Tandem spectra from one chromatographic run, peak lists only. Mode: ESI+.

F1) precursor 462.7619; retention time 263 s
- 86.0950 (100);
- 87.0981 (10);
- 136.0704 (8);
- 155.0749 (10);
- 189.0511 (7);
- 224.1020 (8);
- 224.1356 (8);
- 233.1250 (12);
- 242.1108 (13);
- 252.1361 (9);
- 261.1253 (15);
- 311.1687 (8);
- 321.1507 (7);
- 332.7069 (7);
- 333.2090 (10);
- 339.1598 (11);
- 397.7174 (8);
- 413.2228 (8);
- 413.7275 (15);
- 424.2572 (18);
- 452.2455 (13);
- 462.7580 (10)

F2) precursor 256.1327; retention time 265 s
- 88.9934 (6);
- 131.0317 (6);
- 133.0607 (6);
- 133.0850 (5);
- 179.1515 (6);
- 184.0752 (7);
- 186.0828 (7);
- 203.0288 (6);
- 208.9361 (6);
- 216.9409 (6);
- 217.9401 (7);
- 223.0953 (5);
- 224.1049 (22);
- 226.0608 (9);
- 226.0853 (17);
- 227.0736 (7);
- 229.0516 (15);
- 232.9094 (8);
- 234.9273 (10);
- 239.1387 (5);
- 252.9506 (12);
- 256.1319 (100)

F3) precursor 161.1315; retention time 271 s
- 81.0693 (8);
- 91.0543 (6);
- 105.0693 (18);
- 107.0855 (9);
- 113.9640 (6);
- 117.0716 (7);
- 119.0866 (9);
- 122.0505 (9);
- 131.0519 (8);
- 134.1042 (5);
- 157.0851 (6);
- 161.1331 (100)

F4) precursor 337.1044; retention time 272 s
- 95.0138 (7);
- 151.0188 (6);
- 159.1177 (6);
- 179.0442 (6);
- 192.1264 (6);
- 194.9717 (6);
- 210.0876 (6);
- 233.1206 (6);
- 234.0726 (7);
- 240.0842 (8);
- 257.0310 (6);
- 265.0697 (6);
- 281.8909 (7);
- 282.0821 (8);
- 285.1654 (6);
- 287.0443 (6);
- 317.0481 (6);
- 327.1887 (6);
- 335.1225 (10);
- 335.1837 (8);
- 335.2580 (7);
- 337.1001 (100)

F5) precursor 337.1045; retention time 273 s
- 101.0592 (5);
- 151.0068 (5);
- 161.1289 (4);
- 174.0622 (7);
- 203.0626 (6);
- 208.0769 (6);
- 217.1553 (7);
- 231.0687 (7);
- 233.0751 (9);
- 240.7246 (6);
- 269.0276 (5);
- 278.8812 (5);
- 280.0608 (6);
- 282.0676 (10);
- 289.1041 (7);
- 305.0631 (7);
- 307.1057 (4);
- 321.1887 (4);
- 325.1599 (5);
- 335.1118 (5);
- 335.2179 (4);
- 337.1022 (100)

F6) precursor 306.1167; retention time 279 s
- 170.1065 (18);
- 184.9851 (13);
- 186.1427 (14);
- 189.0601 (21);
- 190.0296 (16);
- 207.2523 (22);
- 213.0812 (18);
- 214.1867 (17);
- 216.1086 (14);
- 229.0964 (32);
- 235.1458 (19);
- 252.1051 (37);
- 255.0638 (14);
- 255.1195 (18);
- 259.0645 (21);
- 259.0955 (100);
- 260.0975 (15);
- 266.0431 (18);
- 282.9800 (15);
- 283.1020 (17);
- 287.1578 (18);
- 296.0768 (15)

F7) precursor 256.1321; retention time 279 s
- 105.0324 (60);
- 135.0795 (60);
- 153.0906 (10);
- 158.1077 (9);
- 171.0360 (9);
- 171.0795 (17);
- 189.0576 (17);
- 190.0248 (39);
- 199.0372 (12);
- 199.0723 (11);
- 201.0561 (12);
- 202.0287 (9);
- 205.0492 (100);
- 212.0453 (24);
- 217.0463 (10);
- 227.0696 (39);
- 229.0496 (18);
- 231.0635 (19);
- 241.0890 (9);
- 245.0980 (14);
- 252.9496 (10);
- 256.1337 (58)

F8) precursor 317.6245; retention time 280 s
- 81.0286 (30);
- 95.0828 (30);
- 97.9903 (51);
- 112.9894 (32);
- 150.0621 (34);
- 169.1258 (44);
- 193.0679 (29);
- 218.0625 (29);
- 221.0722 (32);
- 229.0956 (41);
- 235.1031 (40);
- 238.0942 (31);
- 252.1043 (79);
- 259.0925 (42);
- 270.1167 (33);
- 274.1155 (66);
- 283.1012 (100);
- 285.0955 (39);
- 295.1231 (33);
- 300.1020 (31);
- 304.1249 (54);
- 307.1341 (40)

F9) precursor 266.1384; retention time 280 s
- 86.0241 (16);
- 87.0810 (6);
- 105.0339 (12);
- 121.0260 (17);
- 133.0978 (5);
- 136.9341 (5);
- 142.9738 (6);
- 144.0795 (33);
- 145.0829 (8);
- 156.8793 (5);
- 180.0649 (100);
- 181.0091 (4);
- 181.0709 (10);
- 189.0420 (4);
- 201.0420 (5);
- 207.1365 (6);
- 214.0664 (8);
- 233.9301 (7);
- 247.1631 (4);
- 248.0972 (5);
- 260.9488 (4);
- 266.1383 (26)

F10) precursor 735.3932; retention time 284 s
- 137.0580 (9);
- 159.0074 (100);
- 165.0522 (7);
- 263.2030 (7);
- 296.1211 (6);
- 321.2620 (7);
- 335.0844 (7);
- 349.1436 (7);
- 379.1498 (12);
- 379.1893 (51);
- 380.1901 (14);
- 398.1403 (9);
- 421.1614 (9);
- 427.0822 (11);
- 451.3154 (7);
- 460.2260 (7);
- 479.1984 (6);
- 485.0370 (7);
- 512.1535 (8);
- 537.7075 (10);
- 607.2397 (7);
- 732.3244 (8)

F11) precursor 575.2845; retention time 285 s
- 148.1226 (22);
- 165.0950 (18);
- 183.1131 (21);
- 187.1480 (19);
- 207.1024 (18);
- 247.1405 (26);
- 249.1312 (22);
- 320.1784 (22);
- 355.1858 (43);
- 371.1779 (23);
- 405.2083 (22);
- 407.2201 (32);
- 423.2211 (43);
- 424.2213 (21);
- 425.2290 (17);
- 433.2020 (48);
- 451.2163 (38);
- 452.2162 (28);
- 469.2221 (100);
- 470.2345 (45);
- 498.2563 (26);
- 575.2807 (17)

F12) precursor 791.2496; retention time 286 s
- 121.0256 (22);
- 134.0591 (49);
- 135.0623 (8);
- 207.0597 (15);
- 212.1018 (10);
- 221.1909 (8);
- 226.9893 (8);
- 231.0489 (10);
- 234.1066 (20);
- 249.9491 (12);
- 311.1290 (8);
- 335.2342 (9);
- 339.0685 (11);
- 424.1605 (12);
- 469.2128 (10);
- 531.7225 (9);
- 569.2699 (8);
- 617.2735 (8);
- 630.3422 (11);
- 674.0068 (8);
- 773.2458 (14);
- 791.2498 (100)

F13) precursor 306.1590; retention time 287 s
- 95.0147 (25);
- 113.9653 (16);
- 130.0646 (18);
- 134.0586 (100);
- 146.0607 (18);
- 171.0918 (16);
- 181.0658 (21);
- 195.0671 (20);
- 198.0595 (15);
- 200.1160 (15);
- 247.1120 (17);
- 251.0917 (23);
- 259.0969 (23);
- 260.0946 (16);
- 264.8021 (16);
- 282.0937 (84);
- 283.0964 (22);
- 286.1788 (22);
- 294.1017 (36);
- 302.0887 (20);
- 304.1847 (23);
- 306.1546 (59)

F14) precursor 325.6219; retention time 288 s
- 105.0338 (66);
- 117.0691 (33);
- 121.0985 (34);
- 148.9417 (34);
- 178.0311 (40);
- 185.0558 (41);
- 189.0612 (41);
- 190.0285 (39);
- 199.0616 (37);
- 219.1132 (34);
- 229.0985 (34);
- 241.0522 (42);
- 241.0851 (46);
- 253.9322 (34);
- 271.0809 (51);
- 273.0913 (45);
- 282.0927 (100);
- 284.8203 (36);
- 285.1069 (60);
- 286.0188 (34);
- 295.1039 (40);
- 313.0988 (45)

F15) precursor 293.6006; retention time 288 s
- 97.9893 (13);
- 127.0260 (22);
- 135.1204 (21);
- 175.0406 (21);
- 181.0726 (15);
- 184.0893 (18);
- 186.0647 (20);
- 187.1146 (24);
- 204.0255 (15);
- 205.0731 (14);
- 220.0976 (15);
- 223.0896 (17);
- 233.0811 (25);
- 236.1024 (15);
- 251.0873 (16);
- 268.0958 (22);
- 273.0193 (15);
- 273.0889 (31);
- 273.8269 (15);
- 282.0907 (100);
- 283.1826 (13);
- 290.1193 (15)

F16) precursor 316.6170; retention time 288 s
- 149.0619 (7);
- 150.0610 (4);
- 215.0811 (6);
- 229.0761 (4);
- 237.0865 (5);
- 238.0894 (3);
- 246.0851 (6);
- 263.1048 (4);
- 268.0945 (4);
- 273.0890 (8);
- 277.1406 (4);
- 282.0934 (100);
- 283.0948 (7);
- 285.0818 (3);
- 285.1150 (3);
- 291.0961 (4);
- 292.1142 (6);
- 294.1033 (17);
- 295.1020 (3);
- 297.1500 (4);
- 303.1086 (4);
- 305.1084 (7)

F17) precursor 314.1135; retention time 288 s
- 95.0115 (14);
- 149.0578 (22);
- 155.0864 (6);
- 195.0621 (6);
- 197.0419 (8);
- 197.0907 (9);
- 207.0847 (8);
- 215.0658 (7);
- 225.0949 (7);
- 246.0997 (11);
- 251.0881 (8);
- 258.0761 (9);
- 260.1074 (9);
- 273.0878 (20);
- 282.0917 (100);
- 284.7929 (10);
- 291.0991 (12);
- 293.8045 (7);
- 294.0994 (19);
- 296.1064 (13);
- 297.1435 (8);
- 305.1025 (7)

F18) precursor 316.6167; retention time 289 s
- 95.0100 (3);
- 148.9785 (3);
- 149.0573 (4);
- 185.0479 (4);
- 186.0622 (3);
- 205.0648 (3);
- 208.0704 (4);
- 216.0911 (4);
- 251.0967 (5);
- 260.1001 (6);
- 268.0946 (5);
- 273.0888 (17);
- 282.0929 (100);
- 288.0461 (5);
- 291.0978 (8);
- 294.1014 (37);
- 305.1076 (8)

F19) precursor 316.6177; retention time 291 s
- 107.0863 (6);
- 146.1751 (6);
- 149.0577 (37);
- 159.1188 (8);
- 161.1361 (6);
- 183.0505 (6);
- 183.0789 (9);
- 221.0902 (7);
- 229.0421 (10);
- 238.0797 (10);
- 251.0957 (9);
- 254.8770 (9);
- 258.1240 (7);
- 260.0934 (14);
- 273.3012 (6);
- 281.1188 (9);
- 282.0936 (100);
- 283.0954 (8);
- 291.0972 (14);
- 294.1032 (43);
- 294.3248 (6);
- 297.1984 (6)

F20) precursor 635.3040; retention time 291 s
- 145.1027 (37);
- 157.0980 (26);
- 165.0884 (24);
- 193.0990 (35);
- 249.1346 (31);
- 263.1728 (24);
- 267.1722 (27);
- 309.1831 (29);
- 355.1886 (28);
- 373.1910 (27);
- 374.2159 (29);
- 391.1908 (26);
- 413.2343 (27);
- 415.2109 (41);
- 434.1963 (37);
- 441.2303 (33);
- 451.2043 (74);
- 452.2139 (32);
- 469.2197 (100);
- 475.2328 (35);
- 487.2426 (47);
- 529.2411 (44)

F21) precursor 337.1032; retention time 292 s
- 121.0652 (8);
- 134.0598 (11);
- 175.1133 (10);
- 177.0082 (17);
- 209.1037 (10);
- 222.1020 (8);
- 227.1276 (11);
- 229.0747 (11);
- 248.9382 (9);
- 258.0902 (8);
- 273.0873 (10);
- 282.0600 (9);
- 282.0896 (14);
- 285.1086 (8);
- 285.1394 (8);
- 288.1536 (9);
- 291.0928 (9);
- 294.1074 (19);
- 294.9140 (8);
- 303.1077 (10);
- 316.0869 (11);
- 337.0990 (100)

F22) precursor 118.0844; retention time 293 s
- 99.0367 (6);
- 118.0840 (100)

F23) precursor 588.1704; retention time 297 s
- 83.0855 (4);
- 97.0297 (5);
- 169.0984 (4);
- 203.0265 (4);
- 250.1242 (6);
- 284.0450 (6);
- 286.0771 (7);
- 310.0676 (13);
- 311.0797 (10);
- 311.1258 (4);
- 325.1027 (5);
- 334.3116 (5);
- 340.1157 (100);
- 341.1211 (26);
- 435.8382 (5);
- 442.6669 (5);
- 452.2097 (4);
- 495.2820 (4);
- 545.3145 (4);
- 558.0700 (4);
- 586.2363 (4);
- 588.1732 (66)

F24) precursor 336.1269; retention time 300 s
- 98.9742 (49);
- 116.9850 (77);
- 157.0995 (80);
- 173.1358 (45);
- 189.0460 (54);
- 195.0660 (43);
- 197.0769 (72);
- 200.0712 (86);
- 203.0988 (42);
- 216.1423 (42);
- 230.1057 (52);
- 234.0897 (100);
- 235.0975 (68);
- 243.0982 (78);
- 247.0772 (51);
- 248.1141 (54);
- 252.0955 (75);
- 261.1001 (83);
- 270.1139 (58);
- 283.1247 (82);
- 316.1272 (54);
- 328.0995 (45)

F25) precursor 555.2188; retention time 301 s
- 133.1020 (7);
- 158.9959 (7);
- 177.0589 (7);
- 186.0191 (7);
- 191.0238 (7);
- 263.0412 (6);
- 266.0972 (6);
- 283.0077 (7);
- 287.0768 (6);
- 320.1321 (8);
- 328.0633 (6);
- 338.1544 (6);
- 390.0570 (7);
- 391.1848 (6);
- 408.1626 (6);
- 424.1674 (6);
- 491.1624 (10);
- 493.2152 (7);
- 495.1970 (10);
- 528.2756 (6);
- 537.2076 (8);
- 555.2252 (100)

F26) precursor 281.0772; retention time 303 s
- 116.9804 (4);
- 121.0972 (7);
- 160.1116 (4);
- 165.0717 (5);
- 179.0215 (9);
- 191.1041 (9);
- 192.1313 (5);
- 203.1073 (12);
- 206.8646 (12);
- 218.7517 (6);
- 219.0931 (8);
- 220.1842 (9);
- 221.0884 (5);
- 236.1655 (6);
- 240.0972 (8);
- 248.1206 (7);
- 253.9561 (6);
- 261.1230 (9);
- 263.0684 (4);
- 279.1836 (7);
- 279.2136 (6);
- 281.0785 (100)

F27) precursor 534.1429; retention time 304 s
- 199.0656 (5);
- 212.1036 (4);
- 225.0995 (4);
- 231.0674 (6);
- 242.1235 (5);
- 257.0794 (7);
- 259.0945 (34);
- 285.1105 (78);
- 286.1141 (13);
- 287.1217 (9);
- 292.1132 (4);
- 297.1162 (7);
- 299.0927 (4);
- 299.1252 (11);
- 327.0708 (5);
- 327.1227 (100);
- 328.1275 (25);
- 329.1353 (10);
- 341.8727 (5);
- 399.2724 (4);
- 407.1338 (4);
- 531.2575 (4)

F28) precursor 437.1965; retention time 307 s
- 95.0499 (12);
- 157.1013 (15);
- 169.0969 (17);
- 170.1047 (14);
- 225.1213 (13);
- 229.1225 (12);
- 249.1653 (12);
- 259.0952 (13);
- 295.1684 (22);
- 313.1751 (17);
- 331.1305 (14);
- 332.1629 (12);
- 333.1447 (15);
- 335.1227 (19);
- 341.1769 (13);
- 351.1198 (13);
- 362.1870 (23);
- 377.1318 (19);
- 393.2163 (15);
- 419.1800 (13);
- 435.2379 (19);
- 437.1947 (100)

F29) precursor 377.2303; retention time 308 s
- 109.0285 (8);
- 134.0537 (9);
- 160.9916 (9);
- 258.2365 (9);
- 273.8863 (7);
- 275.1288 (10);
- 275.1605 (100);
- 283.0932 (7);
- 284.0744 (7);
- 292.8992 (7);
- 308.9181 (9);
- 313.1504 (8);
- 327.0547 (13);
- 335.2314 (8);
- 347.1222 (9);
- 353.9731 (8);
- 354.1090 (7);
- 356.1217 (10);
- 360.7128 (8);
- 367.1404 (15);
- 374.8823 (10);
- 377.2310 (75)

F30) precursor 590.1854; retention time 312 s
- 80.0551 (13);
- 109.0271 (23);
- 120.0432 (76);
- 121.0462 (23);
- 145.0463 (34);
- 155.0452 (13);
- 161.0923 (17);
- 179.0614 (14);
- 190.0358 (13);
- 204.0994 (100);
- 205.0773 (15);
- 340.1163 (54);
- 342.0870 (17);
- 342.1296 (57);
- 343.1353 (30);
- 350.0818 (14);
- 373.1954 (19);
- 554.1782 (19);
- 559.2886 (30);
- 572.1914 (20);
- 588.1736 (18);
- 590.1854 (96)

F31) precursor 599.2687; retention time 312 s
- 147.0645 (2);
- 169.0478 (3);
- 187.0930 (2);
- 227.0875 (4);
- 229.0797 (2);
- 245.1385 (2);
- 261.1822 (2);
- 267.1176 (2);
- 354.1337 (4);
- 355.1357 (7);
- 356.1291 (2);
- 361.2162 (1);
- 395.1700 (4);
- 396.1701 (2);
- 413.1813 (12);
- 414.2047 (2);
- 453.1876 (2);
- 453.2186 (2);
- 454.2102 (2);
- 497.6716 (2);
- 588.7614 (1);
- 599.2661 (100)

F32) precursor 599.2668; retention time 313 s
- 187.0950 (3);
- 207.1179 (3);
- 227.0906 (3);
- 277.8075 (2);
- 305.1507 (2);
- 316.0456 (2);
- 323.1245 (3);
- 355.0698 (2);
- 355.1349 (6);
- 356.1310 (3);
- 371.1408 (2);
- 395.1687 (8);
- 396.1025 (3);
- 399.2733 (2);
- 413.1790 (14);
- 414.1870 (2);
- 453.2082 (3);
- 506.0644 (2);
- 550.6851 (2);
- 578.3535 (2);
- 597.2910 (3);
- 599.2646 (100)

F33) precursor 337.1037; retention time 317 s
- 98.9729 (12);
- 116.9826 (10);
- 134.9965 (19);
- 149.0065 (11);
- 188.1181 (10);
- 191.0002 (9);
- 200.0795 (8);
- 211.0816 (13);
- 216.0811 (8);
- 216.1198 (9);
- 229.0990 (11);
- 241.1114 (10);
- 241.1579 (8);
- 243.0975 (15);
- 244.1531 (9);
- 250.0991 (9);
- 252.1021 (15);
- 273.1075 (19);
- 314.1299 (10);
- 326.1161 (11);
- 335.2272 (8);
- 337.1022 (100)

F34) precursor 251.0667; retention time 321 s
- 134.0603 (1);
- 251.0667 (100)

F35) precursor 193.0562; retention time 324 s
- 89.9595 (7);
- 109.0988 (7);
- 128.0585 (5);
- 132.0578 (6);
- 134.0754 (5);
- 142.0445 (14);
- 146.9499 (6);
- 149.0116 (7);
- 152.0373 (6);
- 155.0788 (7);
- 160.0703 (5);
- 161.0381 (35);
- 167.1400 (7);
- 169.0626 (6);
- 170.0429 (100);
- 175.1113 (6);
- 178.9732 (7);
- 179.0454 (53);
- 182.0437 (9);
- 183.0791 (5);
- 184.0541 (17);
- 193.0580 (58)

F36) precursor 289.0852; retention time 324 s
- 175.0364 (4);
- 183.0806 (5);
- 185.0576 (4);
- 211.0747 (5);
- 213.0562 (3);
- 229.0852 (28);
- 251.0665 (13);
- 257.0646 (14);
- 266.0694 (54);
- 267.0683 (3);
- 269.0753 (4);
- 275.0732 (100);
- 276.0764 (8);
- 277.0715 (3);
- 284.0781 (3);
- 285.0430 (4);
- 287.0853 (4)

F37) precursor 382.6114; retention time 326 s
- 161.0348 (4);
- 175.0374 (9);
- 176.0426 (3);
- 187.0364 (4);
- 211.0730 (5);
- 213.0530 (3);
- 229.0835 (18);
- 248.0591 (5);
- 257.0644 (29);
- 266.0682 (65);
- 267.0714 (5);
- 268.0665 (3);
- 275.0749 (29);
- 285.0421 (11);
- 293.0711 (3);
- 303.0531 (25);
- 304.0568 (3);
- 321.0623 (3);
- 362.0960 (11);
- 371.1038 (100);
- 372.1046 (8);
- 380.1072 (23)

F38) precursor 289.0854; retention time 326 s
- 155.0842 (3);
- 159.0425 (4);
- 161.0349 (4);
- 170.0390 (5);
- 175.0370 (8);
- 183.0797 (4);
- 187.0373 (3);
- 211.0734 (7);
- 213.0529 (5);
- 229.0846 (28);
- 248.0580 (6);
- 251.0651 (15);
- 257.0643 (28);
- 258.0667 (4);
- 266.0693 (100);
- 267.0731 (4);
- 269.0754 (4);
- 275.0742 (96);
- 276.0748 (6);
- 284.0812 (4);
- 285.0419 (8);
- 287.0844 (5)

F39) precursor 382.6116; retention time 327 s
- 175.0379 (9);
- 211.0733 (7);
- 213.0540 (4);
- 229.0851 (15);
- 230.0885 (3);
- 248.0582 (7);
- 257.0642 (30);
- 266.0692 (71);
- 267.0745 (4);
- 275.0737 (41);
- 276.0738 (3);
- 285.0403 (10);
- 303.0519 (22);
- 304.0576 (5);
- 321.0640 (7);
- 362.0985 (16);
- 371.1029 (100);
- 372.1043 (10);
- 380.1078 (32)

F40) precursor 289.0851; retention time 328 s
- 161.0331 (4);
- 175.0376 (6);
- 187.0399 (6);
- 211.0719 (3);
- 213.0532 (4);
- 229.0842 (20);
- 230.0898 (4);
- 251.0672 (8);
- 257.0638 (27);
- 266.0695 (87);
- 266.2821 (4);
- 267.0719 (5);
- 269.0775 (3);
- 275.0743 (100);
- 276.0790 (6);
- 278.0837 (5);
- 284.0813 (6);
- 285.0443 (7)

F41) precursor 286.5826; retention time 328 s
- 175.0383 (10);
- 185.0584 (3);
- 211.0734 (7);
- 229.0859 (23);
- 257.0654 (15);
- 265.0420 (3);
- 266.0692 (64);
- 266.1929 (3);
- 273.0733 (9);
- 275.0747 (100);
- 278.0803 (4);
- 284.0772 (3);
- 285.0450 (3)

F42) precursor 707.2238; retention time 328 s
- 229.0839 (5);
- 251.0667 (100);
- 252.0685 (13);
- 257.0653 (3);
- 266.0686 (16);
- 269.0765 (32);
- 270.0791 (3);
- 275.0745 (9);
- 303.0512 (4);
- 362.1006 (6);
- 371.1032 (28);
- 372.1055 (4);
- 380.1102 (9);
- 476.1385 (60);
- 477.1430 (12);
- 479.1448 (28);
- 480.1485 (8);
- 496.6503 (4)

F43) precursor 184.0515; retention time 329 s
- 142.0455 (10);
- 142.9566 (6);
- 148.0057 (7);
- 152.0293 (22);
- 154.9502 (8);
- 155.0587 (6);
- 155.0827 (12);
- 156.0394 (10);
- 156.9608 (5);
- 157.1414 (9);
- 159.9666 (16);
- 161.0361 (93);
- 162.0416 (8);
- 164.0432 (19);
- 165.1715 (7);
- 168.0413 (4);
- 170.0382 (100);
- 170.0762 (9);
- 171.0765 (7);
- 178.0367 (7);
- 179.0414 (25);
- 182.0523 (17)

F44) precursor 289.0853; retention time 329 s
- 133.0423 (7);
- 152.0298 (6);
- 155.0827 (8);
- 166.0740 (8);
- 175.0389 (7);
- 185.0614 (7);
- 211.0729 (9);
- 212.1793 (6);
- 213.0531 (6);
- 229.0833 (29);
- 248.0581 (7);
- 251.0647 (26);
- 257.0617 (29);
- 257.2902 (7);
- 266.0685 (95);
- 266.2745 (6);
- 269.0767 (9);
- 275.0752 (100);
- 278.0648 (7);
- 284.0783 (7);
- 285.0448 (13);
- 287.0887 (10)

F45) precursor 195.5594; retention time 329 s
- 81.0692 (3);
- 129.0693 (7);
- 133.0385 (3);
- 134.0222 (3);
- 152.0284 (11);
- 161.0361 (85);
- 170.0410 (100);
- 174.9716 (8);
- 179.0438 (23);
- 182.0475 (9);
- 184.0491 (11);
- 193.0555 (19);
- 194.0540 (4)

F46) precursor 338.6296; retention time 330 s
- 98.9738 (31);
- 116.9846 (20);
- 134.9948 (14);
- 140.0000 (28);
- 145.0966 (14);
- 158.0098 (48);
- 176.0206 (34);
- 181.0261 (18);
- 199.0394 (12);
- 211.1408 (10);
- 214.0773 (11);
- 215.0843 (8);
- 217.0949 (10);
- 234.0910 (21);
- 243.0958 (11);
- 256.0841 (16);
- 290.1862 (9);
- 315.1180 (11);
- 317.1580 (9);
- 329.1325 (13);
- 337.0705 (19);
- 337.1022 (100)

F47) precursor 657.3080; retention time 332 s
- 169.0979 (2);
- 187.0996 (1);
- 227.0869 (4);
- 227.1190 (1);
- 228.1043 (1);
- 245.1350 (2);
- 261.0286 (1);
- 286.9791 (1);
- 309.0726 (1);
- 340.1180 (1);
- 373.1791 (1);
- 395.9208 (1);
- 413.1774 (12);
- 414.1452 (1);
- 414.1743 (1);
- 429.6541 (1);
- 453.2123 (7);
- 454.2210 (1);
- 525.2905 (1);
- 531.4541 (1);
- 590.7987 (1);
- 657.3076 (100)

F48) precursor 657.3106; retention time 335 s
- 77.0370 (1);
- 173.9167 (1);
- 187.0935 (3);
- 227.0901 (5);
- 227.1248 (2);
- 243.1457 (1);
- 245.1324 (2);
- 267.1208 (2);
- 413.1270 (1);
- 413.1791 (13);
- 414.1841 (3);
- 453.2087 (8);
- 453.2526 (1);
- 454.2129 (2);
- 455.2055 (2);
- 459.7736 (1);
- 472.8933 (2);
- 492.6026 (1);
- 591.1393 (2);
- 654.2719 (1);
- 655.2152 (2);
- 657.3116 (100)

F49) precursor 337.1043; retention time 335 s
- 171.1199 (10);
- 215.0836 (10);
- 217.0965 (12);
- 227.1182 (24);
- 229.0900 (11);
- 240.1168 (19);
- 242.0928 (11);
- 247.0936 (11);
- 249.1200 (21);
- 250.1224 (10);
- 254.1568 (12);
- 259.8942 (10);
- 260.0968 (10);
- 265.1576 (15);
- 283.1162 (22);
- 294.9198 (11);
- 311.0093 (14);
- 311.6851 (14);
- 317.9321 (10);
- 330.9302 (13);
- 335.0435 (9);
- 337.1080 (100)

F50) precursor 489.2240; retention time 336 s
- 161.0941 (1);
- 195.1161 (1);
- 246.1430 (1);
- 262.1634 (1);
- 264.0751 (1);
- 264.0941 (1);
- 329.1875 (2);
- 345.1300 (1);
- 361.1659 (1);
- 373.1777 (4);
- 374.1915 (1);
- 396.2560 (2);
- 400.2237 (2);
- 401.1821 (1);
- 401.2480 (8);
- 402.2473 (3);
- 428.8447 (2);
- 445.2370 (18);
- 446.2312 (5);
- 464.8748 (1);
- 486.3278 (2);
- 489.2248 (100)

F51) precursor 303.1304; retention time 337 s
- 107.0709 (13);
- 123.0780 (16);
- 147.1129 (14);
- 177.0837 (13);
- 186.0648 (17);
- 198.0495 (13);
- 200.0502 (15);
- 205.0596 (15);
- 215.0587 (24);
- 218.1108 (15);
- 221.0797 (14);
- 226.0956 (13);
- 240.1075 (100);
- 249.1071 (23);
- 253.1081 (21);
- 256.0962 (15);
- 265.9157 (21);
- 269.0668 (23);
- 269.9119 (17);
- 272.0506 (17);
- 286.0648 (30);
- 287.0878 (15)

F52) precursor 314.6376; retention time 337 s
- 129.0229 (11);
- 149.0569 (12);
- 159.0364 (12);
- 169.0948 (9);
- 193.1008 (10);
- 203.0902 (9);
- 206.0745 (22);
- 215.0838 (17);
- 218.1142 (20);
- 226.1138 (9);
- 227.1166 (9);
- 231.0975 (15);
- 239.0941 (12);
- 240.1092 (100);
- 241.1125 (12);
- 248.1004 (17);
- 249.1137 (67);
- 252.0983 (10);
- 262.0777 (10);
- 262.1042 (21);
- 271.1119 (15);
- 283.1189 (10)

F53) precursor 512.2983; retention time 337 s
- 122.0660 (4);
- 194.1135 (4);
- 227.0623 (6);
- 256.0321 (5);
- 272.1324 (4);
- 281.0773 (13);
- 288.1826 (7);
- 308.3212 (7);
- 335.1357 (5);
- 340.1023 (6);
- 341.8887 (7);
- 359.2395 (4);
- 387.1808 (4);
- 391.7455 (5);
- 394.0949 (4);
- 412.1543 (4);
- 422.2472 (5);
- 446.8703 (6);
- 457.3199 (4);
- 467.2032 (4);
- 467.2482 (5);
- 512.2962 (100)

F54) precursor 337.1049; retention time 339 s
- 126.0941 (9);
- 136.0463 (6);
- 175.1472 (6);
- 199.1451 (5);
- 216.0992 (7);
- 220.0931 (8);
- 231.0445 (8);
- 239.0964 (8);
- 259.0182 (8);
- 261.0531 (8);
- 267.0898 (6);
- 274.0446 (8);
- 289.2175 (6);
- 299.1110 (6);
- 308.9084 (5);
- 314.2179 (6);
- 317.0932 (11);
- 328.1281 (6);
- 330.9134 (5);
- 331.1989 (8);
- 334.0722 (7);
- 337.1028 (100)

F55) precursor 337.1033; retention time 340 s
- 92.0552 (5);
- 123.1170 (4);
- 135.0777 (4);
- 163.0468 (4);
- 190.9616 (5);
- 204.0582 (3);
- 220.0707 (4);
- 271.1089 (4);
- 273.0029 (4);
- 286.0420 (4);
- 287.9530 (4);
- 292.9051 (3);
- 294.9036 (9);
- 295.9563 (3);
- 299.3691 (6);
- 308.9170 (4);
- 313.9299 (4);
- 314.0358 (3);
- 328.9353 (5);
- 330.8409 (3);
- 335.2229 (8);
- 337.1048 (100)

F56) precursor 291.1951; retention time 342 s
- 161.0133 (13);
- 171.0342 (11);
- 181.0407 (8);
- 189.1221 (18);
- 196.1107 (8);
- 207.0546 (6);
- 207.1360 (25);
- 213.1761 (12);
- 228.9211 (7);
- 229.0886 (20);
- 233.0908 (9);
- 239.8852 (11);
- 241.9709 (5);
- 249.9311 (11);
- 251.0660 (32);
- 252.0684 (5);
- 254.1352 (15);
- 257.0698 (12);
- 269.0732 (11);
- 273.0028 (6);
- 291.1978 (100)

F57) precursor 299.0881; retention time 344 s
- 113.0240 (34);
- 140.9818 (31);
- 209.0662 (32);
- 213.0449 (34);
- 224.0658 (35);
- 225.0708 (33);
- 228.1311 (39);
- 238.0800 (31);
- 245.0771 (51);
- 258.0939 (33);
- 259.1008 (42);
- 261.0361 (35);
- 274.0907 (32);
- 277.1235 (32);
- 279.0530 (29);
- 280.1226 (33);
- 281.0762 (100);
- 288.0706 (37);
- 289.0752 (49);
- 290.0748 (32);
- 292.9590 (40);
- 296.0808 (35)

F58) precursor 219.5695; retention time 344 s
- 107.0826 (22);
- 109.0937 (24);
- 114.9690 (39);
- 124.1182 (18);
- 128.9498 (45);
- 133.0996 (26);
- 145.0975 (28);
- 146.9622 (23);
- 150.0164 (21);
- 155.1459 (19);
- 159.1180 (26);
- 162.1732 (24);
- 173.1271 (20);
- 175.1434 (19);
- 184.0500 (20);
- 185.0262 (20);
- 185.0516 (52);
- 194.0501 (54);
- 200.0445 (49);
- 201.1618 (41);
- 206.0569 (41);
- 207.0432 (100)

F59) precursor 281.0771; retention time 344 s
- 263.7721 (1);
- 281.0768 (100)

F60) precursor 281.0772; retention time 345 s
- 192.1372 (1);
- 281.0774 (100)

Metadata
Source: Citrus sinensis
Acquired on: maXis 4G
Preparation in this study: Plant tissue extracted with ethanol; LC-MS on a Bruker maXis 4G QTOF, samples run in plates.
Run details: material: Roots; genotype: rootstock: Cleopatra Mandarin; hlb disease rating: 3; strain: Temple
Title: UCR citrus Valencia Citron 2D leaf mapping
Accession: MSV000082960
